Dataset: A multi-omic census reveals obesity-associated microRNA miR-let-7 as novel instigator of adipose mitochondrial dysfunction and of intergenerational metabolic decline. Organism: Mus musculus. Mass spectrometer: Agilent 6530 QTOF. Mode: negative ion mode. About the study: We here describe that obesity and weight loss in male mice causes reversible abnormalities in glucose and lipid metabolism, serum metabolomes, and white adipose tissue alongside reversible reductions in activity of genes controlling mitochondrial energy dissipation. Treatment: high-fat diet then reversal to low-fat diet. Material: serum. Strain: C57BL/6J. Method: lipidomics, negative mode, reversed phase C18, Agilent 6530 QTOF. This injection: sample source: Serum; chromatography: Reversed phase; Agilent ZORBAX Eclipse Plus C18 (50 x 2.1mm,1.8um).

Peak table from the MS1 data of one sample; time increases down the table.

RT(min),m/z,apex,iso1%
0.78,376.103,1.5e3,-
0.78,453.283,1.4e3,-
0.78,256.236,1.3e3,-
0.78,409.258,3.2e3,-
0.78,871.517,2.4e3,47
0.78,121.032,1.8e3,-
0.78,257.175,1.7e3,-
0.78,134.866,1.5e3,-
0.78,939.581,1.4e3,75
0.78,562.155,1.4e3,-
0.78,249.149,1.4e3,-
0.78,538.997,1.3e3,-
0.78,481.185,1.2e3,-
0.78,386.237,1.1e3,-
0.79,543.353,3.0e3,-
0.79,421.158,2.6e3,-
0.79,215.035,2.4e3,-
0.79,821.489,1.3e3,49
0.79,340.126,1.3e3,-
0.79,507.270,1.2e3,-
0.79,311.174,1.1e3,-
0.80,217.122,2.4e3,-
0.80,155.004,1.9e3,-
0.80,101.002,1.9e3,-
0.80,279.229,1.7e3,-
0.80,197.049,1.6e3,-
0.80,227.201,1.5e3,-
0.80,698.324,1.3e3,-
0.80,209.007,1.3e3,-
0.80,435.229,1.1e3,-
0.81,224.025,2.3e3,-
0.81,389.289,2.2e3,-
0.81,620.302,2.0e3,-
0.81,181.008,1.4e3,-
0.81,686.321,1.3e3,-
0.81,433.217,1.3e3,-
0.81,118.970,1.2e3,-
0.81,203.031,1.2e3,-
0.82,276.992,2.5e3,-
0.82,293.050,1.8e3,-
0.82,777.463,1.8e3,-
0.82,151.000,1.7e3,-
0.82,315.253,1.6e3,-
0.82,279.233,1.5e3,-
0.82,608.315,1.5e3,-
0.82,499.326,1.4e3,-
0.82,621.314,1.3e3,-
0.82,180.971,1.2e3,-
0.83,733.440,1.8e3,-
0.83,415.306,1.2e3,-
0.83,962.024,3.2e3,-
0.85,1162.183,2.9e3,-
0.87,1186.149,2.3e3,-
0.87,1051.952,2.2e3,-
0.87,1214.182,1.5e3,-
0.88,337.208,2.4e3,-
0.88,689.409,1.9e3,-
0.88,1015.988,1.7e3,-
0.88,335.036,1.3e3,-
0.88,989.536,3.2e3,-
0.88,1092.140,1.4e3,-
0.88,1198.180,1.3e3,-
0.89,1116.141,1.5e3,-
0.90,381.232,2.0e3,-
0.91,195.139,3.3e3,-
0.91,253.142,3.0e3,-
0.91,689.176,2.7e3,-
0.91,645.387,1.9e3,-
0.92,425.257,1.5e3,-
0.92,624.332,1.2e3,-
0.92,448.998,1.2e3,-
0.92,474.261,1.1e3,-
0.92,469.029,3.0e3,-
0.92,174.003,2.9e3,-
0.92,710.324,1.8e3,-
0.92,509.289,1.8e3,53
0.92,197.964,1.8e3,-
0.92,555.329,1.7e3,-
0.92,233.026,1.4e3,-
0.92,539.322,1.3e3,-
0.92,349.198,1.3e3,-
0.92,498.266,1.3e3,-
0.92,231.050,1.1e3,-
0.93,116.973,2.5e3,-
0.93,545.014,2.3e3,-
0.93,601.348,2.3e3,-
0.93,538.998,1.5e3,-
0.93,417.037,1.3e3,-
0.93,365.034,1.3e3,-
0.93,132.868,1.2e3,-
0.93,134.865,1.2e3,-
0.94,353.220,3.1e3,-
0.94,253.034,2.9e3,-
0.94,209.005,2.0e3,-
0.94,598.344,1.4e3,-
0.94,359.186,1.3e3,-
0.94,180.972,1.1e3,-
0.95,269.090,2.8e3,-
0.95,276.992,2.7e3,-
0.95,388.254,2.7e3,-
0.95,341.111,2.6e3,-
0.95,335.035,2.3e3,-
0.95,150.999,2.2e3,-
0.95,373.011,2.2e3,-
0.95,377.228,1.9e3,-
0.95,674.410,1.6e3,-
0.95,512.314,1.1e3,-
0.95,430.157,1.1e3,-
0.96,291.008,3.2e3,-
0.96,306.026,2.4e3,-
0.96,221.020,2.2e3,-
0.96,267.197,1.8e3,-
0.96,1071.659,1.7e3,65
0.96,777.493,1.5e3,-
0.96,461.253,1.4e3,-
0.96,495.292,1.3e3,-
0.96,456.995,1.3e3,-
0.96,496.290,1.1e3,-
0.97,101.004,2.7e3,-
0.97,340.126,1.9e3,-
0.97,422.135,1.4e3,-
0.97,475.217,2.9e3,-
0.97,753.188,2.3e3,35
0.97,818.338,2.1e3,-
0.97,733.466,1.8e3,-
0.97,380.250,1.5e3,-
0.97,636.311,1.1e3,-
0.98,353.225,3.1e3,-
0.98,630.386,2.5e3,-
0.98,336.182,2.4e3,-
0.98,212.095,1.6e3,-
0.98,824.356,1.6e3,-
0.98,900.339,1.3e3,-
0.98,495.299,1.3e3,-
0.99,225.006,3.2e3,-
0.99,570.322,2.5e3,-
0.99,283.032,2.5e3,-
0.99,292.027,1.9e3,-
0.99,138.021,1.8e3,-
0.99,337.224,1.6e3,-
0.99,565.330,1.4e3,-
0.99,220.083,1.3e3,-
1.00,291.157,2.5e3,-
1.00,563.330,2.5e3,-
1.00,506.272,1.7e3,-
1.00,571.325,1.6e3,-
1.00,598.349,1.5e3,-
1.00,203.028,1.5e3,-
1.00,161.045,1.2e3,-
1.00,272.230,1.2e3,-
1.00,314.985,1.2e3,-
1.01,375.181,2.3e3,-
1.01,185.155,2.1e3,-
1.01,510.302,1.5e3,-
1.01,451.267,1.4e3,-
1.01,335.219,1.4e3,-
1.01,646.364,1.3e3,-
1.01,1080.005,1.2e3,-
1.02,143.024,3.3e3,-
1.02,568.330,3.1e3,46
1.02,237.150,2.4e3,-
1.02,743.361,1.6e3,-
1.02,687.368,1.2e3,-
1.02,235.169,2.6e3,-
1.02,221.022,2.6e3,-
1.02,564.330,2.5e3,-
1.02,689.437,2.5e3,-
1.02,181.009,2.2e3,-
1.02,113.990,1.9e3,-
1.02,766.354,1.8e3,46
1.02,645.372,1.5e3,-
1.02,600.344,1.4e3,-
1.02,533.286,1.3e3,-
1.02,183.004,1.3e3,-
1.03,451.272,1.6e3,-
1.03,559.301,1.5e3,-
1.03,817.202,1.2e3,-
1.03,129.056,1.2e3,-
1.03,461.261,1.1e3,-
1.03,213.085,1.1e3,-
1.04,1179.678,2.7e3,72
1.04,303.158,2.2e3,-
1.04,647.345,1.3e3,-
1.04,233.151,1.3e3,-
1.04,186.039,1.2e3,-
1.04,762.441,1.2e3,-
1.05,294.182,1.8e3,-
1.05,573.337,1.7e3,-
1.05,426.234,1.5e3,-
1.05,774.443,1.2e3,72
1.05,1261.682,1.2e3,69
1.05,397.226,1.2e3,-
1.05,449.151,1.2e3,-
1.05,639.361,1.1e3,-
1.06,221.155,3.3e3,-
1.06,505.281,3.2e3,-
1.06,253.035,2.0e3,-
1.06,1203.679,1.9e3,78
1.06,455.241,1.7e3,-
1.06,599.355,1.5e3,-
1.06,1019.609,1.4e3,69
1.06,303.000,1.4e3,-
1.06,603.613,1.4e3,-
1.06,183.007,1.3e3,-
1.06,459.251,1.3e3,-
1.06,527.301,1.2e3,-
1.06,233.025,1.2e3,-
1.06,1227.680,1.2e3,70
1.06,1617.009,1.1e3,94
1.07,291.198,3.4e3,-
1.07,685.355,3.1e3,-
1.07,344.230,2.8e3,-
1.07,608.343,2.2e3,-
1.07,718.412,2.2e3,-
1.07,1043.610,1.7e3,78
1.07,128.035,1.3e3,-
1.07,1641.007,1.3e3,91
1.07,784.340,1.2e3,-
1.07,761.341,1.1e3,-
1.07,607.300,3.1e3,-
1.07,1169.679,1.7e3,72
1.07,800.421,1.7e3,-
1.07,339.210,1.5e3,-
1.07,563.317,1.4e3,-
1.07,465.303,1.1e3,-
1.08,483.244,1.6e3,-
1.08,627.546,1.1e3,-
1.09,279.232,2.7e3,-
1.09,301.005,2.2e3,-
1.09,197.050,2.2e3,-
1.09,645.405,2.0e3,-
1.09,381.250,1.4e3,-
1.10,250.145,3.3e3,-
1.10,760.338,2.8e3,-
1.10,609.347,1.1e3,-
1.11,309.176,2.9e3,-
1.11,674.391,2.5e3,-
1.11,375.186,2.0e3,-
1.11,352.214,1.9e3,-
1.11,121.032,1.9e3,-
1.11,300.010,1.8e3,-
1.11,337.230,1.6e3,-
1.11,361.166,1.4e3,-
1.11,212.102,1.4e3,-
1.11,173.080,1.2e3,-
1.11,640.309,1.1e3,-
1.12,559.293,2.1e3,-
1.12,519.284,1.8e3,-
1.12,135.031,1.8e3,-
1.12,403.236,1.8e3,-
1.12,133.033,1.7e3,-
1.12,280.161,1.5e3,-
1.12,306.214,1.2e3,-
1.12,688.289,1.1e3,-
1.12,155.002,2.7e3,-
1.12,292.028,2.5e3,-
1.12,253.031,2.3e3,-
1.12,225.008,2.2e3,-
1.12,756.396,2.1e3,51
1.12,567.343,1.7e3,-
1.12,353.214,1.7e3,-
1.12,217.162,1.2e3,-
1.12,474.272,1.1e3,-
1.13,730.416,1.6e3,-
1.13,381.240,1.6e3,-
1.13,159.979,1.5e3,-
1.13,422.137,1.1e3,-
1.14,606.360,3.2e3,-
1.14,552.299,2.8e3,-
1.14,686.375,2.8e3,40
1.14,195.085,2.1e3,-
1.14,283.033,1.9e3,-
1.14,209.004,1.6e3,-
1.15,511.310,1.9e3,34
1.15,219.003,1.4e3,-
1.15,689.177,1.4e3,-
1.16,321.238,2.5e3,-
1.16,794.339,2.2e3,43
1.16,599.329,2.1e3,-
1.16,876.344,1.3e3,-
1.16,233.029,1.2e3,-
1.17,601.376,3.1e3,-
1.17,475.229,2.1e3,-
1.17,800.364,1.7e3,-
1.17,236.972,1.8e3,-
1.17,586.350,1.6e3,-
1.17,687.392,1.2e3,-
1.18,1207.667,2.6e3,60
1.18,585.349,1.6e3,-
1.18,242.973,1.2e3,-
1.19,1213.683,2.6e3,59
1.19,295.226,2.4e3,-
1.19,1627.011,1.4e3,107
1.19,1289.670,1.2e3,60
1.19,652.339,1.2e3,-
1.19,734.322,1.1e3,-
1.19,287.993,1.1e3,-
1.20,457.289,2.6e3,-
1.20,532.304,2.2e3,36
1.20,240.977,2.1e3,-
1.20,1647.989,2.0e3,41
1.20,515.267,1.9e3,-
1.20,435.248,1.5e3,-
1.21,1099.691,3.2e3,64
1.21,531.332,2.3e3,-
1.21,792.859,1.9e3,-
1.21,384.935,1.8e3,-
1.21,592.304,1.6e3,50
1.21,656.884,1.4e3,-
1.21,183.004,1.2e3,-
1.21,269.131,1.2e3,-
1.21,612.325,1.1e3,-
1.21,292.031,3.2e3,-
1.21,303.000,2.4e3,-
1.21,520.912,1.3e3,-
1.22,558.343,2.5e3,-
1.22,1571.023,2.0e3,99
1.23,441.263,1.6e3,-
1.23,1040.038,1.4e3,-
1.23,294.179,1.3e3,-
1.23,714.351,1.2e3,-
1.23,467.285,1.2e3,-
1.23,761.447,1.2e3,73
1.23,588.351,1.2e3,-
1.23,753.191,1.1e3,-
1.24,1594.016,3.4e3,55
1.24,113.073,2.9e3,-
1.24,669.347,1.4e3,-
1.24,503.295,1.3e3,-
1.24,202.040,1.3e3,-
1.25,668.342,3.4e3,37
1.25,947.609,2.1e3,58
1.25,634.342,1.2e3,-
1.26,800.362,1.5e3,-
1.26,295.227,2.8e3,33
1.26,1157.695,2.0e3,64
1.26,282.252,1.3e3,-
1.27,431.235,1.9e3,-
1.27,381.255,1.3e3,-
1.27,269.216,1.3e3,-
1.28,513.322,3.1e3,-
1.28,247.170,1.9e3,-
1.28,249.978,1.6e3,-
1.28,401.137,1.5e3,-
1.28,375.178,1.4e3,-
1.28,317.173,1.3e3,-
1.28,377.230,1.2e3,-
1.28,616.292,1.2e3,-
1.28,512.324,1.2e3,-
1.29,387.198,1.5e3,-
1.29,365.267,1.5e3,-
1.29,345.244,1.4e3,-
1.29,300.011,1.4e3,-
1.29,397.235,1.3e3,-
1.29,1239.697,1.1e3,72
1.30,269.090,2.1e3,-
1.31,253.031,1.7e3,-
1.31,171.135,1.4e3,-
1.31,565.180,1.3e3,-
1.31,267.094,1.2e3,-
1.32,526.295,2.4e3,-
1.32,239.060,2.1e3,-
1.32,638.339,1.4e3,-
1.33,256.236,2.3e3,-
1.33,664.382,2.0e3,-
1.33,598.370,1.9e3,-
1.33,211.169,1.9e3,-
1.33,717.420,1.7e3,-
1.34,363.178,2.3e3,-
1.34,826.372,2.2e3,44
1.34,640.381,1.7e3,48
1.34,321.236,1.5e3,-
1.35,1183.710,2.5e3,65
1.35,300.007,1.8e3,-
1.35,610.366,1.6e3,-
1.35,514.324,1.4e3,-
1.35,314.981,1.2e3,-
1.36,820.354,2.4e3,44
1.36,1265.714,1.5e3,75
1.36,219.004,1.4e3,-
1.36,417.238,1.3e3,-
1.36,382.013,1.2e3,-
1.36,367.231,3.0e3,25
1.36,224.025,2.4e3,-
1.36,902.356,2.1e3,43
1.36,634.335,1.8e3,-
1.36,241.217,1.5e3,-
1.37,356.280,1.2e3,-
1.38,500.291,1.5e3,-
1.38,483.193,1.2e3,-
1.39,401.192,3.3e3,-
1.39,381.260,1.9e3,-
1.39,197.051,1.8e3,-
1.39,337.232,1.4e3,-
1.40,673.394,2.1e3,-
1.40,300.011,1.5e3,-
1.40,908.374,1.2e3,-
1.41,630.374,2.2e3,-
1.41,171.097,1.6e3,-
1.41,499.301,3.3e3,-
